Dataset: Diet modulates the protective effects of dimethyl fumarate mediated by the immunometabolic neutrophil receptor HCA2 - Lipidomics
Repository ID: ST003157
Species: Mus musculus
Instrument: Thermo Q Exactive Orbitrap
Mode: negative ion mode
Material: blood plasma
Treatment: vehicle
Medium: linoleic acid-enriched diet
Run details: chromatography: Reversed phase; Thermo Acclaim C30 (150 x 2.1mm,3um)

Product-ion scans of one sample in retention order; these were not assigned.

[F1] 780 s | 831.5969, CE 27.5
strong (>30%): 91.972 279.232 280.237 281.249
medium (5-30%): 62.090 64.908 73.945 283.263 288.783 385.935 388.189 811.560

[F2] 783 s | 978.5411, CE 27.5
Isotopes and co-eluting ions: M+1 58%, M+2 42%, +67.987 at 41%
strong (>30%): 91.974 102.950 146.940
medium (5-30%): 85.949 190.930 404.806 582.522 770.843

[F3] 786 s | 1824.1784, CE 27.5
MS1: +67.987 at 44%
strong (>30%): 130.015 142.215 180.973 199.297 230.101 305.317 402.651 516.683 547.286 695.690

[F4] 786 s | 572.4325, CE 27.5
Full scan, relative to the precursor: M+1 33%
strong (>30%): 572.432
medium (5-30%): 91.974
weak (<5%): 233.156 341.900 500.779

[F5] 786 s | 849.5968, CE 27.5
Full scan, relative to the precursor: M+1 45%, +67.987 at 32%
strong (>30%): 61.988 91.977
medium (5-30%): 77.010 95.954 125.922 127.843 231.813 260.150 281.251

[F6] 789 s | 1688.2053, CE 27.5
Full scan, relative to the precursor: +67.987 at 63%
strong (>30%): 281.249
medium (5-30%): 120.484 188.530

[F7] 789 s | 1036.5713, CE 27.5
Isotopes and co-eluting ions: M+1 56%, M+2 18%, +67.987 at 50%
strong (>30%): 112.987
medium (5-30%): 91.973 180.975
weak (<5%): 442.377 459.038

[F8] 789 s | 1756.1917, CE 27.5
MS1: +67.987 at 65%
strong (>30%): 205.670 328.695 772.598 1376.475

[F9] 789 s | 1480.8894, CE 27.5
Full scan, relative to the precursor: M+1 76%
strong (>30%): 306.082 1480.886
medium (5-30%): 194.998 296.225 300.867 431.479 808.974 1002.466

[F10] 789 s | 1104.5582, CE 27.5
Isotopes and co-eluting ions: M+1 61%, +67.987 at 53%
strong (>30%): 91.978 112.987
medium (5-30%): 88.976 91.972 137.127 180.974 238.747 248.960 330.785 358.785

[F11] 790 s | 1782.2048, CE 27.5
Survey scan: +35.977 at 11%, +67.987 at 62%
strong (>30%): 164.632 180.975 199.795 209.182 223.033 254.430 263.636 278.028 449.714 600.798 638.575 1610.708 1719.554

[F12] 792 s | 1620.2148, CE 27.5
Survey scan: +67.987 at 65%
strong (>30%): 281.248 283.265 772.585
medium (5-30%): 356.840 358.733 1022.469

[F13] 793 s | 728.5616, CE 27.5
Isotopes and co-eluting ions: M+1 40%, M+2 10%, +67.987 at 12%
strong (>30%): 279.233
medium (5-30%): 91.976 466.333

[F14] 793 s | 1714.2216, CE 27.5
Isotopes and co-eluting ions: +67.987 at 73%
strong (>30%): 333.704 445.078 487.772 495.770 555.111 714.598

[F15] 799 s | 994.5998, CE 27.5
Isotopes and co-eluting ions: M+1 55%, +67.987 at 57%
strong (>30%): 112.987
medium (5-30%): 91.973 91.979
weak (<5%): 227.006 921.563

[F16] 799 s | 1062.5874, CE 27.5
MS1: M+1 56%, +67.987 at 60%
strong (>30%): 91.975 112.987
medium (5-30%): 180.974 484.688 882.428
weak (<5%): 80.919 304.313 331.307 383.445 430.013 571.909

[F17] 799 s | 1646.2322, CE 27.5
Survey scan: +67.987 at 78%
strong (>30%): 281.248 283.265 307.264 772.586
medium (5-30%): 124.913 151.572 170.650 212.853 597.970 798.604 799.235 1019.692

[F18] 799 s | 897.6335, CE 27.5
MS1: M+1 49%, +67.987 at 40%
strong (>30%): 91.975 112.987
medium (5-30%): 62.937 63.892 171.016 255.918 769.623

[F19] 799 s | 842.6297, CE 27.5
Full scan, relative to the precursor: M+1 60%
strong (>30%): 91.974 305.249 333.280
medium (5-30%): 93.020 194.041 399.219 406.962 466.328 779.940 782.601

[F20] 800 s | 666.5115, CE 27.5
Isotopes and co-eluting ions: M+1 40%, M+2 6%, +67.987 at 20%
strong (>30%): 91.978 152.997 241.217
medium (5-30%): 78.959 91.972 98.917 288.293 354.021 377.207 395.220

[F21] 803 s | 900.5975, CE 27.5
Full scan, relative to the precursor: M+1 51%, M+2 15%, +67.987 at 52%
strong (>30%): 112.987
medium (5-30%): 91.974
weak (<5%): 190.937

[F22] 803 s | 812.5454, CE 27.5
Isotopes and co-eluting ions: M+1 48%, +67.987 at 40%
strong (>30%): 281.249 283.265
medium (5-30%): 91.973 744.558
weak (<5%): 91.979

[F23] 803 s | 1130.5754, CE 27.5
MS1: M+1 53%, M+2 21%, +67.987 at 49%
strong (>30%): 91.974 112.987
medium (5-30%): 91.980 180.974 248.961 544.310 854.409

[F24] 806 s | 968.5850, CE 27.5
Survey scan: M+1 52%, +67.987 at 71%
strong (>30%): 112.987
medium (5-30%): 91.972 91.978
weak (<5%): 73.896 74.035 135.942 185.981

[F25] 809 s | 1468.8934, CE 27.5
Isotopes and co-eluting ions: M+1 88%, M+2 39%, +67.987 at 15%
strong (>30%): 306.084 1468.908
medium (5-30%): 196.885 1073.026 1161.796

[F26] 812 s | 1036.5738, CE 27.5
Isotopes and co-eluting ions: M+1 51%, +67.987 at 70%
strong (>30%): 91.978 112.987
medium (5-30%): 91.971 180.976 261.729 402.239 496.435 539.761

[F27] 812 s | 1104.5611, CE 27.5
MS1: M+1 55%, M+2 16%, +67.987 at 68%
strong (>30%): 91.978 112.987
medium (5-30%): 91.971 139.943 180.975 193.841 201.921 408.105 445.117 1024.052 1048.774

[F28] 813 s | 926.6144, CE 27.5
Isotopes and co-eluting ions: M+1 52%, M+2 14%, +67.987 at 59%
strong (>30%): 112.987
medium (5-30%): 91.974

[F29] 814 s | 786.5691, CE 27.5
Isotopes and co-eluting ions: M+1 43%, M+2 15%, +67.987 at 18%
strong (>30%): 281.249
medium (5-30%): 91.977 281.218
weak (<5%): 416.176 786.571

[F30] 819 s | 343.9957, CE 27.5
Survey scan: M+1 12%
strong (>30%): 56.609 68.297 71.713 90.359 92.546 93.411 136.110 167.369 256.015 343.999

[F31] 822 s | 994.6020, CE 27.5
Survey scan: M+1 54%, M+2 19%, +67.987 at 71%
strong (>30%): 112.987
medium (5-30%): 91.972 91.979 196.156 230.928 237.888 385.992 597.793 794.867

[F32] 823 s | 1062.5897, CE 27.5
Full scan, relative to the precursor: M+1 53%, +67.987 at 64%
strong (>30%): 112.987
medium (5-30%): 91.977 524.834 534.265 889.525 906.004
weak (<5%): 180.974 883.736

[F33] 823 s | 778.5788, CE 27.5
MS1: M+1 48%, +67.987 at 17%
strong (>30%): 91.974 285.260 329.248
medium (5-30%): 91.979 189.795 352.040 465.004 466.331 734.690

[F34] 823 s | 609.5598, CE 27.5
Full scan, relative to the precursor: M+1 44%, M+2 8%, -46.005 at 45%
strong (>30%): 91.975 438.084 558.094
medium (5-30%): 55.037 129.078

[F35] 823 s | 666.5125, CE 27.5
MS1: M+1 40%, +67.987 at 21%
strong (>30%): 91.972 152.997 241.218 288.293
medium (5-30%): 78.959 91.979 128.872 345.035 377.213 523.286

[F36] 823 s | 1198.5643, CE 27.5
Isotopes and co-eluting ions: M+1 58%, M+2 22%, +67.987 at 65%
strong (>30%): 91.976 112.987
medium (5-30%): 134.881 214.226 248.961 574.202 640.852

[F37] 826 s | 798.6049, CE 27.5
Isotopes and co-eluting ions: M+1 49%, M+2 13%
strong (>30%): 279.233 283.264 307.264
medium (5-30%): 81.033 91.974 112.927 168.045 210.808 224.070 311.295

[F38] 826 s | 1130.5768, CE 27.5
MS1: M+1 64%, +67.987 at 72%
strong (>30%): 91.975 112.987
medium (5-30%): 180.012 180.974 248.961 815.629

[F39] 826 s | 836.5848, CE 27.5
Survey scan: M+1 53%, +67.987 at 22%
strong (>30%): 91.975 303.233
medium (5-30%): 100.966 127.989 361.021

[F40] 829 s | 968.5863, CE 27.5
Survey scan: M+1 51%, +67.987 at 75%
strong (>30%): 91.975 112.987
medium (5-30%): 142.568 234.643 256.377 350.986

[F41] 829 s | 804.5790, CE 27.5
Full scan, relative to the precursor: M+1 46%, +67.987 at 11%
strong (>30%): 255.234 281.248
medium (5-30%): 64.946 91.973 437.246 772.632 778.461

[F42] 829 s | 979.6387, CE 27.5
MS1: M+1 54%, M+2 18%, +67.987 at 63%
strong (>30%): 91.974 112.987
medium (5-30%): 100.904 203.935 324.005 783.638 881.637

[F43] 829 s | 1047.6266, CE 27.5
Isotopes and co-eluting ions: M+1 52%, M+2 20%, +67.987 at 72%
strong (>30%): 91.977 112.987
medium (5-30%): 180.974 554.100 792.054 875.865 1026.683

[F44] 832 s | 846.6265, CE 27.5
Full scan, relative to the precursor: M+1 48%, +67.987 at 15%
strong (>30%): 281.249 297.279
medium (5-30%): 91.976 168.045 281.278 283.265 293.812 295.265 309.281 317.816 321.864 481.361 714.829 786.640

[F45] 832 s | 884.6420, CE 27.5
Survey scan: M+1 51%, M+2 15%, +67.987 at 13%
strong (>30%): 283.264 333.280
medium (5-30%): 91.977 117.106 151.864 216.992 301.921 305.249 307.264 509.429 670.366 689.005

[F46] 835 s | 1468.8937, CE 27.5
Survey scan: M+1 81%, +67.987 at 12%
strong (>30%): 306.083 1468.890
medium (5-30%): 101.025 113.026 116.037 119.037 154.052 158.047 161.047 218.068 262.093 634.616 958.720 1161.804

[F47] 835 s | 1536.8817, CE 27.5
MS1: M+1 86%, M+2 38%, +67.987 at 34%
strong (>30%): 306.083 1468.891
medium (5-30%): 107.106 113.026 158.046 220.828 260.626 328.065 524.409 749.139 958.717 1038.807 1161.798 1352.253

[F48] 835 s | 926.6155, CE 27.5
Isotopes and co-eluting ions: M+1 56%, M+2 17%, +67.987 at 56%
strong (>30%): 112.987
medium (5-30%): 91.971 91.977 139.934 217.801 445.309 590.055 614.016
weak (<5%): 66.095 145.094

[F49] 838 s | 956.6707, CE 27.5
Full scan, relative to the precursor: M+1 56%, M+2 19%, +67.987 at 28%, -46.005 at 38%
strong (>30%): 91.976 112.987
medium (5-30%): 80.012 89.036 119.036 571.250 779.514 842.666

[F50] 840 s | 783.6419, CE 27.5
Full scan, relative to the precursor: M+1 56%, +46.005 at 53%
strong (>30%): 78.960 91.973 91.979 168.044 783.638
medium (5-30%): 106.118 221.229 441.137

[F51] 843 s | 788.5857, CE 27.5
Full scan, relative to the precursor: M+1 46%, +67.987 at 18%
strong (>30%): 281.249
medium (5-30%): 91.971 91.977 788.587
weak (<5%): 289.237

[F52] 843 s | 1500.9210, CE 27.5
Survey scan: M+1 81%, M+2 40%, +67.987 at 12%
strong (>30%): 306.084 739.740 1193.828 1463.947 1500.909
medium (5-30%): 106.257 112.573 113.139 262.471 524.626

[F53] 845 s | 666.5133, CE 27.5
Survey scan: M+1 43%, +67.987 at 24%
strong (>30%): 241.218
medium (5-30%): 52.940 64.094 78.959 91.973 91.979 152.997 288.293 377.210 431.268 568.468

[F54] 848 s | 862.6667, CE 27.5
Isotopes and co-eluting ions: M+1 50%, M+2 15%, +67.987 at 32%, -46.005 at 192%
strong (>30%): 71.014 89.025 91.977 101.025 119.036 410.364
medium (5-30%): 362.366

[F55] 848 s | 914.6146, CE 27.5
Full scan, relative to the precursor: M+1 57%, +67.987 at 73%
strong (>30%): 91.975 112.987
medium (5-30%): 176.829 331.265 407.417 490.862 504.524 779.473

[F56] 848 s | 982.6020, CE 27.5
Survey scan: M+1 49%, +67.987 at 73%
strong (>30%): 112.987
medium (5-30%): 91.973 145.144 176.941 289.286 392.217 479.112 641.168

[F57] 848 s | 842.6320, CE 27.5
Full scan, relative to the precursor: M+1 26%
strong (>30%): 305.249
medium (5-30%): 89.025 91.972 91.978 106.136 119.036 129.097 334.082 364.354 436.381 439.853 494.361 501.208 593.229

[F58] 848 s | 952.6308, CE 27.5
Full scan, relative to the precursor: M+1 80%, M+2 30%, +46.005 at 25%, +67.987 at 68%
strong (>30%): 91.978 112.987
medium (5-30%): 91.972 133.125 135.894 412.018 489.541 525.571 577.266 830.389

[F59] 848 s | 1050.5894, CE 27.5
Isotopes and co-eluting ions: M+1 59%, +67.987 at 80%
strong (>30%): 91.974 112.987
medium (5-30%): 91.084 156.954 204.232 222.764 499.310 580.827 1016.741

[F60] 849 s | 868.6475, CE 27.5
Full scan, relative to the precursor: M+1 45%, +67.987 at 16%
strong (>30%): 91.973 331.264
medium (5-30%): 158.178 375.764 494.360

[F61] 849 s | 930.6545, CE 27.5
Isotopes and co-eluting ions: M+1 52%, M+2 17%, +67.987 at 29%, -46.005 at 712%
strong (>30%): 91.977 112.987
medium (5-30%): 126.077 152.181 163.974 164.794 207.001 231.198 420.881 783.914

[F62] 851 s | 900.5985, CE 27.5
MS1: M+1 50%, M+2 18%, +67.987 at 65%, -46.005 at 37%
strong (>30%): 91.978 112.987
medium (5-30%): 75.005 91.972 162.158 173.959 174.143 207.077 249.951 254.741 811.453 819.485

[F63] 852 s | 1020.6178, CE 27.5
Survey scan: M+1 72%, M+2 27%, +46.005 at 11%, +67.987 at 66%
strong (>30%): 112.987
medium (5-30%): 91.973 91.979 151.131 236.809 280.893 425.027 457.525 533.654 777.636

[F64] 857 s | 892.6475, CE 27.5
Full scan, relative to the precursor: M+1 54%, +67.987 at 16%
strong (>30%): 91.973 283.243 327.232 522.396
medium (5-30%): 91.979 123.979 128.065 161.870 173.958 229.198 303.235 330.314 377.204 832.630

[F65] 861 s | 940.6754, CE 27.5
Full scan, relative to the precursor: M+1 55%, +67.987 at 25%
strong (>30%): 91.975 112.987
medium (5-30%): 128.131 383.376 459.453

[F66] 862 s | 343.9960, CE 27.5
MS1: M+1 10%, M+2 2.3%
strong (>30%): 75.905 91.976 133.109 243.768 256.016 300.007

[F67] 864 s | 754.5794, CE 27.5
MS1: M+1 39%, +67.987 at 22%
strong (>30%): 281.250 305.249
medium (5-30%): 72.980 91.973 91.978 141.866 224.088 277.216 284.161 309.280 466.328 472.103

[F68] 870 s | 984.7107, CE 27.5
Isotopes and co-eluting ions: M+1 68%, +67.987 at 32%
strong (>30%): 283.265 303.233
medium (5-30%): 91.974 91.979 259.244 458.493 480.309 766.540
weak (<5%): 331.265 349.653 959.523

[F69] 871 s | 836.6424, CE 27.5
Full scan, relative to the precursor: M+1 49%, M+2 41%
strong (>30%): 89.025 91.972 91.978 145.842 188.145 300.219 516.413

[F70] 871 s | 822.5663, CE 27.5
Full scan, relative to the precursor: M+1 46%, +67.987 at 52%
strong (>30%): 91.975 305.250
medium (5-30%): 77.945 78.968 96.930 116.137 281.248 297.739 808.175

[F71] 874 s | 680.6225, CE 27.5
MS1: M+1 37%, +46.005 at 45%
strong (>30%): 91.974 141.814 251.958 365.342 408.386 420.385 629.175
medium (5-30%): 63.075

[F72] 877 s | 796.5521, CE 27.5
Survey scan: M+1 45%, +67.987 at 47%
strong (>30%): 281.249
medium (5-30%): 91.977 283.264 333.279 464.316
weak (<5%): 728.559

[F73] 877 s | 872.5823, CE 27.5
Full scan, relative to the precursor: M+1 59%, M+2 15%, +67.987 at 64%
strong (>30%): 91.973 283.243 303.234 307.263 327.233
medium (5-30%): 102.114 122.863 285.970 297.280 325.311 444.856 494.360 589.793 769.296

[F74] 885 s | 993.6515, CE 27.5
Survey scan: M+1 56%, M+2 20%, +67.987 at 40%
strong (>30%): 112.987
medium (5-30%): 797.656

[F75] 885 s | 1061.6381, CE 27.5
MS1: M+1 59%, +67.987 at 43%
strong (>30%): 112.987
medium (5-30%): 91.974 180.974
weak (<5%): 797.654

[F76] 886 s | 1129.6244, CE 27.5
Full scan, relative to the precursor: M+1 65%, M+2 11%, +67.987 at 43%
strong (>30%): 112.987
medium (5-30%): 82.919 91.977 133.911 147.814 180.974 248.960 404.330

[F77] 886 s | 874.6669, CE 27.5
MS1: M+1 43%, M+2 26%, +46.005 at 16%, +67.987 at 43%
strong (>30%): 61.988
medium (5-30%): 71.022 78.960 81.974 91.977 106.942 168.045 219.233 279.234 336.790 747.745 766.691 797.655 800.657

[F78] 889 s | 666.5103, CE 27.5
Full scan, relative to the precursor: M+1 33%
strong (>30%): 91.978 241.218
medium (5-30%): 78.959 91.972 96.971 152.997 163.942 288.293 377.213 514.140 539.773

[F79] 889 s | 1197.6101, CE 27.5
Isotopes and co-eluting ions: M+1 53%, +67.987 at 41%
strong (>30%): 91.976 112.987
medium (5-30%): 124.018 263.706 337.701 353.804

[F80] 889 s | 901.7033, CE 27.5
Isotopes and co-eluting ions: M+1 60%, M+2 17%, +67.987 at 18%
strong (>30%): 89.025 91.975 797.655
medium (5-30%): 105.016 168.044 382.229 426.074 436.400 522.445 598.083 703.691

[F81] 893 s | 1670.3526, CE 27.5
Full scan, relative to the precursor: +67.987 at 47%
strong (>30%): 797.655 798.659
medium (5-30%): 168.044

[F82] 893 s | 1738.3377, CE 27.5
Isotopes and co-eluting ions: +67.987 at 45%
strong (>30%): 797.654
weak (<5%): 299.478

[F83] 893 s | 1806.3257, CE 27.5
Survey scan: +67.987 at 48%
strong (>30%): 797.657 798.661
medium (5-30%): 160.257 165.458 168.044 185.077 187.837 197.868 246.946 389.060 702.999 1356.463 1466.456 1621.184

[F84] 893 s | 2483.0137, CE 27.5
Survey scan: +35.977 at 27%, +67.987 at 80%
strong (>30%): 797.655
medium (5-30%): 697.028 797.517 798.653

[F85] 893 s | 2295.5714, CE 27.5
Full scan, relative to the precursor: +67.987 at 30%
strong (>30%): 306.083 1482.913 1483.888
medium (5-30%): 247.802 278.003 327.643 377.391 495.470 701.410 724.982 896.959 940.519 1175.809 1809.001

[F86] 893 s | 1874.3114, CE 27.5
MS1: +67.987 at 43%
strong (>30%): 797.655 798.653 1314.798
medium (5-30%): 180.974 219.341 233.411 238.132 263.320 315.338 335.090 431.714

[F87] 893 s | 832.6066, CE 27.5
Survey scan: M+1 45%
strong (>30%): 281.249
medium (5-30%): 91.974 168.044 176.103 283.265 325.828 507.838 571.391 720.085 751.655 772.634
weak (<5%): 109.099

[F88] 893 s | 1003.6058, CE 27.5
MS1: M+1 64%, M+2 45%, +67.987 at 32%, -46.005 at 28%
strong (>30%): 102.950 146.940
medium (5-30%): 78.959 91.977 156.185 159.207 221.822 380.819 385.681 606.738 613.333 798.431

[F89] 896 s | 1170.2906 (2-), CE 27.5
strong (>30%): 245.852 261.742 702.158 732.150 797.654

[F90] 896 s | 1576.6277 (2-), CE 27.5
strong (>30%): 797.656 798.661
medium (5-30%): 258.551 283.800 306.084 584.563 1482.895 1483.906 1484.896 2218.305 2507.196

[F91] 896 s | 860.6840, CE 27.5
strong (>30%): 283.264 309.280
medium (5-30%): 168.044 800.662
weak (<5%): 281.249 508.343
